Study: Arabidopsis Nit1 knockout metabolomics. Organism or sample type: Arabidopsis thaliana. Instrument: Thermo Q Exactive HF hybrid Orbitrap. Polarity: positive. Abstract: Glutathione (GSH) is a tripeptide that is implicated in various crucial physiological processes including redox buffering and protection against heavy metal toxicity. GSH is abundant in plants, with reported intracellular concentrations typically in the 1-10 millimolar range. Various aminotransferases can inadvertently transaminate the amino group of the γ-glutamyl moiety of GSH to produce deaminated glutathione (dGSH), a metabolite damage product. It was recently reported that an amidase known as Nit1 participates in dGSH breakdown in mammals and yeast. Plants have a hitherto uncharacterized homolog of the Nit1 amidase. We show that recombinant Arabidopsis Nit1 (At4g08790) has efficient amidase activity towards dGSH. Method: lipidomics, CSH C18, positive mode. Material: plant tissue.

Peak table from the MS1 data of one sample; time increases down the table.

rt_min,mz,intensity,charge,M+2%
10.67,842.7761,3.4e6,1,21
10.67,847.7317,1.8e6,1,14
10.67,749.6241,3.9e5,1,-
10.67,714.6773,3.4e5,-,-
10.68,130.1615,4.6e5,-,-
10.69,135.0839,3.6e5,-,-
10.71,131.1625,2.5e6,-,-
10.71,700.6098,2.2e6,1,-
10.72,327.3050,3.2e5,-,-
10.73,699.6063,3.8e6,-,-
10.73,150.0269,3.7e6,-,-
10.73,163.1330,1.8e6,-,-
10.73,562.5354,6.3e5,1,-
10.73,715.5801,3.5e5,-,-
10.73,790.7444,3.4e5,1,-
10.74,795.7003,1.5e6,1,16
10.74,881.7961,7.7e5,-,-
10.74,214.0707,3.6e5,-,-
10.75,213.2319,3.3e5,-,-
10.76,747.6085,5.6e5,1,-
10.76,824.7713,4.9e5,1,-
10.76,885.7470,4.2e5,1,-
10.77,992.8444,2.7e6,1,29
10.77,997.7998,2.1e6,1,35
10.77,880.7913,1.3e6,-,-
10.77,338.3420,4.9e5,-,-
10.77,902.8182,4.8e5,-,-
10.77,876.8019,4.7e5,-,-
10.77,371.2408,3.9e5,-,-
10.77,850.7861,3.8e5,-,-
10.77,436.3427,3.2e5,-,-
10.79,903.8213,3.3e5,1,-
10.82,214.0343,3.5e5,-,-
10.86,213.2308,3.4e5,-,-
10.87,214.0709,3.7e5,-,-
10.87,144.1749,7.3e5,-,-
10.87,279.1739,4.3e5,-,-
10.87,214.1451,3.9e5,-,-
10.88,150.0269,3.6e6,-,-
10.89,131.1625,2.6e6,-,-
10.89,214.1091,4.3e5,-,-
10.92,130.1614,4.3e5,-,-
10.92,928.8333,3.8e5,1,-
10.92,214.0311,4.1e5,-,-
10.94,978.8649,1.2e6,1,43
10.94,983.8205,4.6e5,1,52
10.95,868.8275,6.5e5,-,-
10.95,939.9128,5.7e5,1,-
10.95,890.7627,4.9e5,1,32
10.96,129.1024,5.4e5,-,-
10.96,214.0337,4.1e5,-,-
10.99,830.7766,4.1e5,-,-
11.02,214.0703,3.9e5,-,-
11.02,214.1009,1.3e6,-,-
11.02,214.0306,3.5e5,-,-
11.03,214.0803,1.7e6,-,-
11.04,823.7315,3.5e6,1,23
11.04,844.7917,9.4e5,1,30
11.04,562.5353,7.0e5,1,-
11.04,279.1452,5.0e5,-,-
11.04,849.7471,4.7e5,1,-
11.04,395.3677,4.2e5,1,-
11.04,327.3050,3.9e5,-,-
11.04,839.7049,3.4e5,1,-
11.09,226.9516,1.1e6,-,-
11.09,214.1056,6.2e5,-,-
11.10,214.0707,3.8e5,-,-
11.11,414.2701,1.3e6,-,-
11.11,908.8226,5.5e5,1,-
11.12,279.1739,4.5e5,-,-
11.14,327.3049,4.8e5,-,-
11.15,1020.8757,3.1e6,1,26
11.15,1025.8309,1.5e6,1,25
11.15,747.6087,9.4e5,1,17
11.15,562.5357,8.0e5,1,-
11.15,150.0269,3.6e6,-,-
11.15,149.0195,8.2e5,-,-
11.17,852.8028,3.3e5,1,-
11.18,532.4397,4.1e5,-,-
11.18,144.1749,7.5e5,-,-
11.20,214.0305,3.3e5,-,-
11.21,279.1414,5.1e5,-,-
11.22,233.1125,6.7e5,-,-
11.25,214.1018,1.4e6,-,-
11.27,214.1495,3.5e5,-,-
11.28,722.6824,3.9e6,1,18
11.29,727.6377,2.6e6,1,18
11.29,209.0811,1.5e6,-,-
11.29,1006.8961,6.2e5,1,28
11.31,142.0042,3.9e5,-,-
11.32,214.0345,3.7e5,-,-
11.33,149.0167,3.6e5,-,-
11.34,121.0286,3.4e5,-,-
11.36,369.3525,4.6e5,1,-
11.37,859.8107,6.5e5,1,-
11.37,863.7620,3.7e5,1,-
11.38,858.8071,7.1e5,-,-
11.38,323.1970,6.1e5,-,-
11.38,214.1090,3.6e5,-,-
11.38,258.1502,3.3e5,-,-
